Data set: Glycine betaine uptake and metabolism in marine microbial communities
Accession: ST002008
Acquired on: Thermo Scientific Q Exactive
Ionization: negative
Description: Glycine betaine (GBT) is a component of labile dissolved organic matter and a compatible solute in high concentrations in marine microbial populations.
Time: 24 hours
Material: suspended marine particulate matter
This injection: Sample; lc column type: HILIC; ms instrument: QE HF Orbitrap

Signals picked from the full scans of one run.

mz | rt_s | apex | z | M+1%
304.9205 | 1135 | 1.2e5 | - | -
60.9570 | 1136 | 2.7e5 | - | -
84.0079 | 1136 | 1.6e5 | - | -
61.0359 | 1137 | 3.8e5 | - | -
338.8965 | 1137 | 1.7e5 | - | -
88.0028 | 1137 | 1.3e5 | - | -
206.9521 | 1137 | 1.3e5 | - | -
141.0006 | 1137 | 1.2e5 | - | -
112.9981 | 1137 | 1.1e5 | - | -
227.9156 | 1137 | 1.5e5 | - | -
103.9979 | 1137 | 9.8e4 | - | -
61.0272 | 1138 | 3.3e5 | - | -
112.9845 | 1139 | 1.2e5 | - | -
113.0345 | 1139 | 1.0e5 | - | -
185.0824 | 1139 | 8.7e4 | - | -
272.9244 | 1140 | 1.8e5 | - | -
306.8849 | 1140 | 1.5e5 | - | -
60.9824 | 1141 | 5.0e5 | - | -
108.0192 | 1141 | 3.7e5 | - | -
93.0082 | 1141 | 3.4e5 | - | -
227.9459 | 1141 | 2.3e5 | - | -
161.0460 | 1141 | 2.0e5 | - | -
150.0301 | 1141 | 1.6e5 | - | -
216.0888 | 1141 | 1.6e5 | - | -
72.0079 | 1141 | 1.5e5 | - | -
188.0570 | 1141 | 1.3e5 | - | -
164.9386 | 1141 | 9.4e4 | - | -
327.8633 | 1142 | 1.6e5 | - | -
135.0554 | 1143 | 1.5e5 | - | -
187.0619 | 1144 | 2.7e5 | - | -
190.0729 | 1144 | 2.1e5 | - | -
111.0189 | 1144 | 2.0e5 | - | -
166.0615 | 1144 | 1.8e5 | - | -
60.9749 | 1144 | 1.6e5 | - | -
173.0825 | 1144 | 1.6e5 | - | -
164.0459 | 1144 | 1.5e5 | - | -
146.0714 | 1144 | 1.5e5 | - | -
152.0457 | 1144 | 1.4e5 | - | -
239.9230 | 1144 | 1.4e5 | - | -
133.0591 | 1144 | 1.2e5 | - | -
61.0368 | 1145 | 1.4e5 | - | -
206.9522 | 1145 | 1.3e5 | - | -
60.9800 | 1146 | 5.2e5 | - | -
297.8859 | 1146 | 2.0e5 | - | -
236.9149 | 1147 | 1.1e5 | - | -
314.8813 | 1149 | 1.3e5 | - | -
165.0187 | 1150 | 1.7e5 | - | -
98.9657 | 1150 | 1.3e5 | - | -
85.0283 | 1150 | 1.2e5 | - | -
92.0494 | 1151 | 1.8e5 | - | -
203.9285 | 1151 | 1.1e5 | - | -
129.0911 | 1152 | 1.3e5 | - | -
166.9566 | 1152 | 1.0e5 | - | -
227.9454 | 1153 | 2.1e5 | - | -
280.8980 | 1153 | 1.3e5 | - | -
133.0398 | 1154 | 1.1e5 | - | -
304.9207 | 1154 | 1.3e5 | - | -
157.0117 | 1154 | 1.1e5 | - | -
112.9981 | 1155 | 1.4e5 | - | -
328.8795 | 1156 | 1.7e5 | - | -
105.9348 | 1156 | 1.4e5 | - | -
102.0549 | 1156 | 1.3e5 | - | -
61.0085 | 1157 | 1.6e5 | - | -
300.8943 | 1157 | 1.5e5 | - | -
137.9395 | 1158 | 1.2e5 | - | -
92.0243 | 1159 | 5.8e5 | - | -
93.0083 | 1159 | 3.0e5 | - | -
125.0346 | 1159 | 2.9e5 | - | -
173.0463 | 1159 | 2.3e5 | - | -
119.0240 | 1159 | 2.2e5 | - | -
173.0825 | 1159 | 1.8e5 | - | -
198.0781 | 1159 | 1.7e5 | - | -
146.0715 | 1159 | 1.6e5 | - | -
150.0301 | 1159 | 1.6e5 | - | -
172.0622 | 1159 | 1.5e5 | - | -
165.0775 | 1159 | 1.3e5 | - | -
113.0345 | 1159 | 1.2e5 | - | -
277.8898 | 1159 | 1.1e5 | - | -
66.0086 | 1160 | 5.6e5 | - | -
107.0240 | 1160 | 4.4e5 | - | -
108.0192 | 1160 | 4.1e5 | - | -
107.0433 | 1160 | 4.1e5 | - | -
152.0458 | 1160 | 2.2e5 | - | -
164.0458 | 1160 | 1.8e5 | - | -
100.0393 | 1160 | 1.3e5 | - | -
96.0556 | 1160 | 1.1e5 | - | -
210.0783 | 1161 | 9.9e4 | - | -
138.0187 | 1162 | 1.4e5 | - | -
286.9225 | 1162 | 1.3e5 | - | -
166.0536 | 1162 | 9.4e4 | - | -
80.9156 | 1162 | 8.8e4 | - | -
171.1383 | 1163 | 1.1e5 | - | -
249.9702 | 1163 | 9.8e4 | - | -
213.0882 | 1163 | 8.9e4 | - | -
118.0400 | 1164 | 6.0e5 | - | -
187.0619 | 1164 | 3.1e5 | - | -
133.0397 | 1164 | 1.7e5 | - | -
211.9174 | 1164 | 1.6e5 | - | -
228.0889 | 1164 | 1.4e5 | - | -
265.9104 | 1165 | 1.7e5 | - | -
272.9243 | 1165 | 1.7e5 | - | -
223.9250 | 1166 | 1.3e5 | - | -
109.9409 | 1166 | 8.1e4 | - | -
61.0168 | 1167 | 4.4e5 | - | -
60.9669 | 1167 | 2.5e5 | - | -
203.9285 | 1167 | 1.4e5 | - | -
141.0006 | 1167 | 9.5e4 | - | -
137.9396 | 1168 | 1.7e5 | - | -
255.9007 | 1168 | 1.3e5 | - | -
280.8978 | 1169 | 1.5e5 | - | -
306.8847 | 1169 | 1.1e5 | - | -
264.9001 | 1170 | 1.8e5 | - | -
286.8889 | 1170 | 1.2e5 | - | -
294.8771 | 1171 | 1.4e5 | - | -
235.9045 | 1171 | 1.2e5 | - | -
61.0046 | 1172 | 2.0e5 | - | -
236.9149 | 1173 | 1.7e5 | - | -
166.9566 | 1173 | 1.1e5 | - | -
78.9176 | 1173 | 1.1e5 | - | -
101.0345 | 1173 | 1.1e5 | - | -
300.8945 | 1173 | 1.3e5 | - | -
171.0669 | 1174 | 5.6e5 | - | -
189.0777 | 1174 | 4.1e5 | - | -
228.0889 | 1174 | 1.1e5 | - | -
257.4117 | 1174 | 1.1e5 | - | -
107.0240 | 1175 | 6.1e5 | - | -
82.0399 | 1175 | 5.8e5 | - | -
133.0510 | 1175 | 5.5e5 | - | -
125.0346 | 1175 | 5.2e5 | - | -
159.0669 | 1175 | 5.0e5 | - | -
60.8695 | 1175 | 4.9e5 | - | -
175.0619 | 1175 | 4.8e5 | - | -
157.0511 | 1175 | 4.8e5 | - | -
150.0664 | 1175 | 4.6e5 | - | -
130.0401 | 1175 | 4.5e5 | - | -
123.0553 | 1175 | 4.4e5 | - | -
110.0348 | 1175 | 4.1e5 | - | -
111.0189 | 1175 | 3.7e5 | - | -
99.0188 | 1175 | 3.7e5 | - | -
65.9972 | 1175 | 3.4e5 | - | -
202.0731 | 1175 | 2.5e5 | - | -
166.0615 | 1175 | 2.4e5 | - | -
150.0300 | 1175 | 2.4e5 | - | -
93.0083 | 1175 | 2.3e5 | - | -
123.0190 | 1175 | 2.2e5 | - | -
113.0345 | 1175 | 1.6e5 | - | -
135.0554 | 1175 | 1.6e5 | - | -
184.0623 | 1175 | 1.3e5 | - | -
265.9104 | 1175 | 1.3e5 | - | -
138.0188 | 1177 | 8.5e4 | - | -
84.0079 | 1179 | 1.8e5 | - | -
129.0912 | 1179 | 1.2e5 | - | -
165.0186 | 1179 | 1.2e5 | - | -
157.0512 | 1182 | 6.1e5 | - | -
162.0665 | 1182 | 4.7e5 | - | -
186.0780 | 1182 | 4.5e5 | - | -
147.0667 | 1182 | 4.2e5 | - | -
187.0620 | 1182 | 4.0e5 | - | -
202.0730 | 1182 | 3.5e5 | - | -
198.0781 | 1182 | 3.4e5 | - | -
172.0622 | 1182 | 3.3e5 | - | -
146.0350 | 1182 | 3.2e5 | - | -
116.0244 | 1182 | 2.8e5 | - | -
146.0715 | 1182 | 2.3e5 | - | -
158.0352 | 1182 | 1.9e5 | - | -
183.0669 | 1182 | 1.7e5 | - | -
133.0591 | 1182 | 1.5e5 | - | -
108.0556 | 1182 | 1.4e5 | - | -
188.0573 | 1182 | 1.2e5 | - | -
60.9672 | 1186 | 2.3e5 | - | -
213.0734 | 1186 | 1.7e5 | - | -
89.0232 | 1186 | 1.0e5 | - | -
289.8972 | 1187 | 1.8e5 | - | -
272.9243 | 1187 | 1.3e5 | - | -
138.0300 | 1187 | 1.1e5 | - | -
107.0240 | 1188 | 5.0e5 | - | -
65.9973 | 1188 | 3.6e5 | - | -
139.0503 | 1188 | 2.2e5 | - | -
100.0393 | 1188 | 1.9e5 | - | -
113.0345 | 1188 | 1.9e5 | - | -
127.0503 | 1188 | 1.4e5 | - | -
190.0730 | 1189 | 2.1e5 | - | -
107.0372 | 1189 | 1.6e5 | - | -
110.0430 | 1189 | 1.4e5 | - | -
101.0596 | 1190 | 2.4e5 | - | -
264.8998 | 1191 | 1.7e5 | - | -
339.8708 | 1191 | 1.6e5 | - | -
294.9042 | 1191 | 1.3e5 | - | -
88.0028 | 1191 | 1.3e5 | - | -
196.9354 | 1191 | 1.1e5 | - | -
60.9571 | 1191 | 2.9e5 | - | -
105.9348 | 1191 | 1.2e5 | - | -
255.9008 | 1192 | 1.1e5 | - | -
112.9982 | 1193 | 1.1e5 | - | -
304.9207 | 1194 | 1.5e5 | - | -
150.0300 | 1194 | 1.4e5 | - | -
350.8678 | 1194 | 1.3e5 | - | -
61.0270 | 1195 | 2.9e5 | - | -
227.9475 | 1195 | 2.2e5 | - | -
276.9078 | 1195 | 1.1e5 | - | -
412.8493 | 1196 | 1.8e5 | - | -
66.0085 | 1197 | 2.8e5 | - | -
165.0186 | 1197 | 1.6e5 | - | -
171.1384 | 1197 | 1.2e5 | - | -
256.8906 | 1197 | 1.0e5 | - | -
256.9111 | 1199 | 2.9e5 | - | -
330.8719 | 1199 | 1.8e5 | - | -
84.0191 | 1199 | 1.7e5 | - | -
94.0286 | 1199 | 1.5e5 | - | -
72.0079 | 1199 | 1.3e5 | - | -
174.0668 | 1199 | 9.8e4 | - | -
214.0805 | 1200 | 1.9e5 | - | -
236.9148 | 1200 | 1.9e5 | - | -
129.0547 | 1201 | 1.5e5 | - | -
297.8858 | 1201 | 1.5e5 | - | -
322.8831 | 1201 | 1.4e5 | - | -
133.0591 | 1205 | 1.6e5 | - | -
88.0028 | 1205 | 1.3e5 | - | -
264.8998 | 1206 | 1.4e5 | - | -
361.8642 | 1207 | 1.9e5 | - | -
210.0783 | 1208 | 1.2e5 | - | -
309.8935 | 1208 | 1.2e5 | - | -
173.0461 | 1209 | 2.6e5 | - | -
191.0569 | 1209 | 2.0e5 | - | -
362.8754 | 1209 | 1.4e5 | - | -
179.0567 | 1209 | 1.4e5 | - | -
120.0193 | 1209 | 1.2e5 | - | -
72.9919 | 1209 | 1.1e5 | - | -
135.0302 | 1209 | 9.5e4 | - | -
82.0399 | 1209 | 4.5e5 | - | -
125.0346 | 1209 | 3.5e5 | - | -
140.0456 | 1209 | 2.2e5 | - | -
190.0729 | 1209 | 2.1e5 | - | -
134.0714 | 1209 | 1.6e5 | - | -
150.0300 | 1209 | 1.4e5 | - | -
110.0429 | 1209 | 1.3e5 | - | -
75.9934 | 1210 | 2.1e5 | - | -
288.8868 | 1210 | 1.9e5 | - | -
239.9233 | 1210 | 1.9e5 | - | -
138.0187 | 1210 | 1.5e5 | - | -
191.0933 | 1210 | 1.4e5 | - | -
165.0186 | 1210 | 1.4e5 | - | -
341.8686 | 1211 | 1.7e5 | - | -
259.9197 | 1211 | 1.5e5 | - | -
98.9657 | 1211 | 1.5e5 | - | -
146.0238 | 1211 | 1.2e5 | - | -
255.9008 | 1212 | 1.6e5 | - | -
300.8944 | 1213 | 2.9e5 | - | -
60.9571 | 1213 | 2.6e5 | - | -
247.9121 | 1214 | 3.4e5 | - | -
61.0270 | 1214 | 2.9e5 | - | -
280.8979 | 1215 | 2.0e5 | - | -
123.9010 | 1215 | 1.5e5 | - | -
65.9972 | 1216 | 3.1e5 | - | -
198.0781 | 1216 | 2.3e5 | - | -
350.8683 | 1216 | 1.9e5 | - | -
210.0781 | 1216 | 1.5e5 | - | -
110.0236 | 1216 | 9.7e4 | - | -
60.9784 | 1217 | 2.0e5 | - | -
101.0345 | 1217 | 1.1e5 | - | -
133.0397 | 1219 | 2.5e5 | - | -
201.0777 | 1219 | 2.1e5 | - | -
96.0556 | 1219 | 1.9e5 | - | -
139.0503 | 1219 | 1.7e5 | - | -
200.0937 | 1219 | 1.3e5 | - | -
119.0605 | 1219 | 1.1e5 | - | -
353.8767 | 1220 | 3.3e5 | - | -
61.0043 | 1220 | 2.1e5 | - | -
361.8653 | 1220 | 1.6e5 | - | -
94.0286 | 1220 | 1.2e5 | - | -
93.0083 | 1221 | 3.0e5 | - | -
386.8629 | 1221 | 2.0e5 | - | -
286.9226 | 1221 | 2.0e5 | - | -
135.0554 | 1221 | 1.9e5 | - | -
127.0502 | 1221 | 1.6e5 | - | -
110.0430 | 1221 | 1.5e5 | - | -
164.0822 | 1221 | 1.3e5 | - | -
87.0188 | 1222 | 1.3e5 | - | -
346.8759 | 1222 | 1.1e5 | - | -
60.9735 | 1223 | 1.6e5 | - | -
129.0911 | 1223 | 1.3e5 | - | -
171.1382 | 1224 | 1.4e5 | - | -
66.0086 | 1225 | 4.8e5 | - | -
398.8701 | 1225 | 1.5e5 | - | -
239.9231 | 1225 | 1.3e5 | - | -
112.9845 | 1226 | 1.5e5 | - | -
259.9197 | 1226 | 2.0e5 | - | -
406.8585 | 1226 | 1.8e5 | - | -
98.9656 | 1226 | 1.7e5 | - | -
88.0028 | 1227 | 1.6e5 | - | -
365.8841 | 1227 | 1.5e5 | - | -
403.8499 | 1227 | 1.4e5 | - | -
117.0183 | 1228 | 1.7e5 | - | -
165.0186 | 1231 | 1.2e5 | - | -
325.8919 | 1231 | 9.5e4 | - | -
61.0270 | 1232 | 3.0e5 | - | -
60.9668 | 1232 | 2.2e5 | - | -
141.0004 | 1232 | 1.3e5 | - | -
66.0085 | 1233 | 4.9e5 | - | -
378.8737 | 1233 | 1.4e5 | - | -
92.0494 | 1233 | 1.4e5 | - | -
150.0300 | 1233 | 1.1e5 | - | -
164.0822 | 1233 | 1.1e5 | - | -
249.9700 | 1233 | 8.5e4 | - | -
418.8664 | 1234 | 2.5e5 | - | -
61.9982 | 1234 | 2.1e5 | - | -
139.0503 | 1234 | 1.7e5 | - | -
495.8357 | 1234 | 1.5e5 | - | -
362.8758 | 1234 | 1.2e5 | - | -
158.0074 | 1235 | 4.2e5 | - | -
503.8245 | 1235 | 1.9e5 | - | -
524.8307 | 1235 | 1.1e5 | - | -
123.9010 | 1236 | 1.7e5 | - | -
94.0286 | 1236 | 1.4e5 | - | -
69.0081 | 1236 | 1.4e5 | - | -
174.0667 | 1236 | 1.1e5 | - | -
598.7912 | 1236 | 9.3e4 | - | -
129.0911 | 1237 | 1.6e5 | - | -
210.0783 | 1237 | 9.8e4 | - | -
291.8953 | 1238 | 3.5e5 | - | -
504.8340 | 1238 | 1.9e5 | - | -
61.0271 | 1239 | 3.1e5 | - | -
311.8917 | 1239 | 3.0e5 | - | -
612.7971 | 1239 | 1.9e5 | - | -
184.0622 | 1239 | 1.8e5 | - | -
213.0884 | 1239 | 1.2e5 | - | -
165.0774 | 1239 | 9.3e4 | - | -
116.0244 | 1240 | 2.4e5 | - | -
138.0299 | 1240 | 1.8e5 | - | -
61.0092 | 1240 | 1.7e5 | - | -
123.0189 | 1240 | 1.6e5 | - | -
105.9348 | 1240 | 1.6e5 | - | -
201.0777 | 1240 | 1.5e5 | - | -
178.0616 | 1240 | 1.2e5 | - | -
137.9396 | 1240 | 1.1e5 | - | -
176.0823 | 1240 | 8.6e4 | - | -
344.8775 | 1241 | 3.6e5 | - | -
565.8051 | 1241 | 1.1e5 | - | -
120.0192 | 1242 | 1.1e5 | - | -
333.8804 | 1243 | 2.5e5 | - | -
199.1698 | 1243 | 1.0e5 | - | -
227.9443 | 1243 | 2.1e5 | - | -
442.8532 | 1243 | 1.7e5 | - | -
133.0591 | 1243 | 1.2e5 | - | -
462.8494 | 1244 | 1.6e5 | - | -
336.8889 | 1245 | 3.8e5 | 2 | 28
492.8270 | 1245 | 1.9e5 | - | -
124.0005 | 1245 | 1.2e5 | - | -
417.8558 | 1246 | 2.1e5 | - | -
288.8871 | 1246 | 2.0e5 | - | -
439.8445 | 1246 | 1.8e5 | - | -
184.9674 | 1246 | 1.3e5 | - | -
60.9668 | 1247 | 1.8e5 | - | -
87.0188 | 1247 | 1.7e5 | - | -
171.1383 | 1247 | 1.6e5 | - | -
451.8524 | 1247 | 1.5e5 | - | -
151.0616 | 1247 | 1.0e5 | - | -
406.8587 | 1248 | 2.8e5 | - | -
61.0269 | 1249 | 2.8e5 | - | -
250.9205 | 1250 | 3.4e5 | - | -
470.8377 | 1250 | 1.1e5 | - | -
515.8314 | 1250 | 9.0e4 | - | -
280.8982 | 1251 | 1.6e5 | - | -
341.8692 | 1251 | 1.5e5 | - | -
129.0547 | 1251 | 1.2e5 | - | -
150.0300 | 1252 | 2.0e5 | - | -
484.8380 | 1252 | 1.4e5 | - | -
179.0567 | 1252 | 1.1e5 | - | -
364.8735 | 1253 | 3.1e5 | - | -
165.0187 | 1253 | 1.1e5 | - | -
164.0821 | 1253 | 9.9e4 | - | -
394.8512 | 1254 | 3.0e5 | - | -
89.0232 | 1254 | 1.3e5 | - | -
450.8421 | 1255 | 2.0e5 | - | -
88.0028 | 1255 | 1.6e5 | - | -
506.8324 | 1255 | 1.6e5 | - | -
378.8735 | 1255 | 1.3e5 | - | -
249.9701 | 1255 | 1.2e5 | - | -
292.9059 | 1256 | 2.1e5 | - | -
259.9198 | 1256 | 1.5e5 | - | -
448.8433 | 1257 | 1.5e5 | - | -
451.8523 | 1258 | 1.8e5 | - | -
395.8612 | 1258 | 1.5e5 | - | -
398.8702 | 1258 | 1.5e5 | - | -
288.8870 | 1258 | 1.3e5 | - | -
72.0079 | 1260 | 1.5e5 | - | -
414.8471 | 1260 | 1.1e5 | - | -
389.8713 | 1261 | 2.5e5 | - | -
352.8945 | 1261 | 2.2e5 | - | -
110.0430 | 1261 | 1.8e5 | - | -
258.9095 | 1261 | 1.5e5 | - | -
127.0502 | 1261 | 1.4e5 | - | -
135.0302 | 1261 | 1.4e5 | - | -
361.8653 | 1261 | 1.2e5 | - | -
69.0082 | 1261 | 2.4e5 | - | -
179.0567 | 1261 | 1.4e5 | - | -
161.0825 | 1261 | 1.0e5 | - | -
129.0911 | 1262 | 1.5e5 | - | -
128.0341 | 1262 | 8.2e4 | - | -
67.0290 | 1263 | 2.4e5 | - | -
